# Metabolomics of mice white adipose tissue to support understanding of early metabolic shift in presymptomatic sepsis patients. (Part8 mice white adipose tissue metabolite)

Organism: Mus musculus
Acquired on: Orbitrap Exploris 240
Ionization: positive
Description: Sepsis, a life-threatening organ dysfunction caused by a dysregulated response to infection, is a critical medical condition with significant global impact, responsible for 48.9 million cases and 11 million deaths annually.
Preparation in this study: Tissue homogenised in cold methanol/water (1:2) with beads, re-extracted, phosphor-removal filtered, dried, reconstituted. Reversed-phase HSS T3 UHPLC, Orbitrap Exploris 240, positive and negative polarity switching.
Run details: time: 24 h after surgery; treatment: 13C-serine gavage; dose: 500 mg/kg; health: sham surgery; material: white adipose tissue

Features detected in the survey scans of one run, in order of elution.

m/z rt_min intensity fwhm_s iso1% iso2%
89.071 9.50 8.0e4 5 - -
111.080 9.50 6.8e4 5 - -
246.862 9.51 8.7e4 13 - -
86.060 9.51 7.8e4 12 - -
704.515 9.52 1.2e5 3 - -
129.053 9.52 8.8e4 16 - -
535.335 9.52 7.6e4 5 - -
616.462 9.53 2.7e5 5 - -
660.489 9.53 1.9e5 4 - -
237.221 9.53 9.5e4 4 - -
572.437 9.54 2.7e5 4 - -
395.277 9.54 2.1e5 3 - -
601.440 9.54 1.9e5 10 64 -
115.039 9.54 1.5e5 17 - -
249.206 9.54 7.5e4 12 - -
163.112 9.54 7.1e4 6 - -
264.253 9.55 3.1e5 4 - -
269.209 9.55 2.9e5 4 - -
361.222 9.55 2.1e5 5 - -
143.070 9.55 9.1e4 31 - -
649.304 9.55 7.4e4 7 - -
528.410 9.56 3.8e5 4 - -
280.225 9.56 2.6e5 6 - -
223.169 9.56 1.0e5 50 - -
285.298 9.56 8.4e4 9 - -
440.358 9.57 6.4e5 4 27 -
484.384 9.57 5.1e5 4 - -
433.776 9.57 1.9e5 10 58 -
313.235 9.57 9.9e4 3 - -
396.332 9.58 7.6e5 4 19 -
335.279 9.58 7.2e5 4 - -
680.425 9.58 6.9e5 5 33 -
352.306 9.58 6.3e5 4 19 -
494.324 9.58 6.0e5 4 26 -
308.280 9.58 5.5e5 4 - -
408.253 9.58 1.8e5 8 - -
190.077 9.58 1.0e5 7 - -
284.331 9.59 6.8e5 5 18 -
600.468 9.59 5.4e5 5 33 -
127.112 9.59 7.8e4 6 - -
330.337 9.61 5.9e5 4 20 -
936.568 9.61 4.8e5 9 70 21
665.461 9.61 8.8e4 3 - -
129.054 9.61 8.7e4 12 - -
411.262 9.61 8.7e4 5 - -
313.330 9.61 8.6e4 25 - -
294.920 9.61 8.6e4 6 - -
189.112 9.61 8.2e4 9 - -
144.066 9.61 8.1e4 36 - -
724.451 9.62 4.2e5 4 39 -
280.263 9.62 1.2e5 6 - -
446.774 9.62 1.2e5 6 - -
235.206 9.62 9.5e4 3 - -
188.128 9.62 8.7e4 5 - -
225.185 9.62 6.9e4 7 - -
892.542 9.63 7.6e5 9 55 21
341.172 9.63 2.4e5 5 - -
644.494 9.63 1.9e5 4 - -
298.274 9.63 1.6e5 7 - -
293.209 9.63 1.2e5 4 - -
469.295 9.63 9.9e4 24 - -
105.070 9.63 9.5e4 9 - -
298.310 9.63 8.9e4 5 - -
193.122 9.63 8.7e4 6 - -
548.452 9.63 6.7e4 3 - -
320.243 9.64 1.7e5 7 - -
557.348 9.64 1.1e5 48 - -
327.078 9.64 9.9e4 77 - -
512.795 9.64 7.6e4 12 - -
433.274 9.65 3.9e5 9 - -
241.216 9.65 2.3e5 7 - -
579.426 9.65 1.7e5 12 68 -
768.478 9.65 1.5e5 4 - -
518.812 9.65 7.8e4 21 - -
395.277 9.66 2.6e5 3 - -
355.285 9.66 1.8e5 5 - -
298.347 9.66 1.1e5 5 - -
255.158 9.66 8.7e4 37 - -
127.075 9.66 8.3e4 5 - -
350.947 9.66 8.2e4 24 - -
244.191 9.66 7.6e4 5 - -
467.875 9.66 7.1e4 6 - -
375.290 9.67 5.0e5 5 47 -
387.274 9.67 1.8e5 7 - -
443.241 9.67 9.3e4 4 - -
246.862 9.67 8.8e4 23 - -
144.983 9.67 6.9e4 6 - -
318.264 9.68 5.9e5 7 - -
593.442 9.68 2.7e5 16 70 -
325.178 9.68 2.3e5 7 - -
199.180 9.68 2.2e5 55 - -
139.112 9.68 2.1e5 6 - -
199.133 9.68 2.0e5 6 - -
121.101 9.68 1.3e5 9 - -
332.279 9.68 1.1e5 6 - -
150.027 9.68 1.0e5 26 - -
397.304 9.69 4.3e5 4 41 -
496.306 9.69 2.5e5 10 42 -
227.164 9.69 2.2e5 9 - -
557.413 9.69 1.6e5 12 - -
420.319 9.69 1.1e5 30 - -
482.405 9.69 1.1e5 10 - -
513.322 9.69 1.0e5 126 - -
491.308 9.69 1.0e5 17 - -
295.226 9.69 9.8e4 9 - -
267.231 9.69 9.3e4 60 - -
134.959 9.69 8.9e4 27 - -
637.469 9.69 8.8e4 11 - -
67.054 9.69 7.8e4 19 - -
452.280 9.70 1.9e5 10 - -
653.407 9.70 1.2e5 6 - -
301.216 9.70 1.2e5 3 - -
99.080 9.70 1.0e5 15 - -
213.160 9.70 7.2e4 11 - -
441.330 9.72 2.3e5 4 - -
628.385 9.73 7.7e5 9 45 -
183.138 9.73 1.1e5 24 - -
347.126 9.73 8.5e4 19 - -
103.075 9.73 8.2e4 40 - -
193.970 9.73 8.0e4 79 - -
649.304 9.73 7.2e4 5 - -
177.112 9.74 1.8e5 5 - -
319.267 9.74 1.3e5 6 - -
253.180 9.74 8.9e4 48 - -
447.283 9.74 7.0e4 5 - -
144.983 9.74 6.8e4 7 - -
584.358 9.75 5.5e5 9 37 -
540.332 9.75 3.9e5 10 45 -
372.347 9.75 3.6e5 4 - -
394.329 9.75 1.9e5 3 - -
409.325 9.75 1.2e5 3 - -
517.778 9.75 9.4e4 9 - -
296.899 9.75 9.4e4 28 - -
415.212 9.75 8.3e4 5 - -
98.079 9.75 7.1e4 18 - -
449.318 9.76 5.5e5 4 28 -
391.315 9.76 2.5e5 4 - -
115.039 9.76 1.4e5 9 - -
465.292 9.76 1.3e5 3 - -
277.180 9.76 9.6e4 81 - -
213.185 9.76 9.3e4 3 - -
281.912 9.76 8.8e4 11 - -
609.881 9.76 7.3e4 6 - -
89.085 9.76 7.1e4 22 - -
188.128 9.77 8.2e4 45 - -
193.143 9.78 7.7e4 57 - -
564.360 9.78 7.3e4 6 - -
193.159 9.78 7.0e4 5 - -
343.295 9.79 2.1e5 9 - -
206.089 9.79 9.4e4 139 - -
183.174 9.79 8.1e4 13 - -
361.222 9.79 7.8e4 13 - -
267.194 9.80 1.5e5 9 - -
86.060 9.80 9.2e4 17 - -
291.195 9.80 8.5e4 15 - -
139.075 9.80 7.7e4 5 - -
285.298 9.80 7.1e4 4 - -
227.201 9.81 2.9e5 5 - -
406.121 9.81 2.4e5 4 - -
535.335 9.81 7.1e4 8 - -
209.190 9.83 1.4e5 16 - -
535.902 9.83 9.3e4 10 - -
127.075 9.83 7.1e4 32 - -
323.916 9.83 7.0e4 4 - -
244.227 9.84 1.0e5 17 - -
89.964 9.85 6.8e4 9 - -
383.141 9.86 2.3e5 4 - -
535.400 9.86 1.3e5 14 - -
339.214 9.86 1.1e5 3 - -
240.232 9.86 1.1e5 5 - -
299.222 9.86 1.0e5 3 - -
70.065 9.86 7.9e4 17 - -
84.044 9.86 7.7e4 11 - -
214.217 9.87 2.9e5 4 - -
97.101 9.87 9.3e4 20 - -
301.238 9.88 1.5e5 4 - -
397.271 9.88 8.9e4 7 - -
257.247 9.88 8.5e4 29 - -
592.361 9.88 8.4e4 11 - -
153.127 9.88 8.3e4 8 - -
526.432 9.88 7.2e4 28 - -
499.815 9.88 6.9e4 8 - -
172.170 9.88 6.7e4 4 - -
571.429 9.89 2.7e5 17 59 -
494.324 9.89 1.5e5 4 - -
115.039 9.89 1.4e5 12 - -
369.384 9.89 7.3e4 5 - -
233.175 9.89 6.7e4 4 - -
670.233 9.89 6.7e4 9 - -
177.956 9.89 6.6e4 9 - -
343.332 9.90 7.5e5 4 18 -
513.387 9.90 1.1e5 9 - -
380.337 9.90 7.2e4 3 - -
253.142 9.90 6.9e4 13 - -
311.219 9.91 1.6e5 6 - -
233.190 9.91 9.6e4 9 - -
572.433 9.91 8.7e4 9 - -
229.143 9.91 6.9e4 8 - -
289.237 9.92 1.8e5 5 - -
355.245 9.92 8.2e4 3 - -
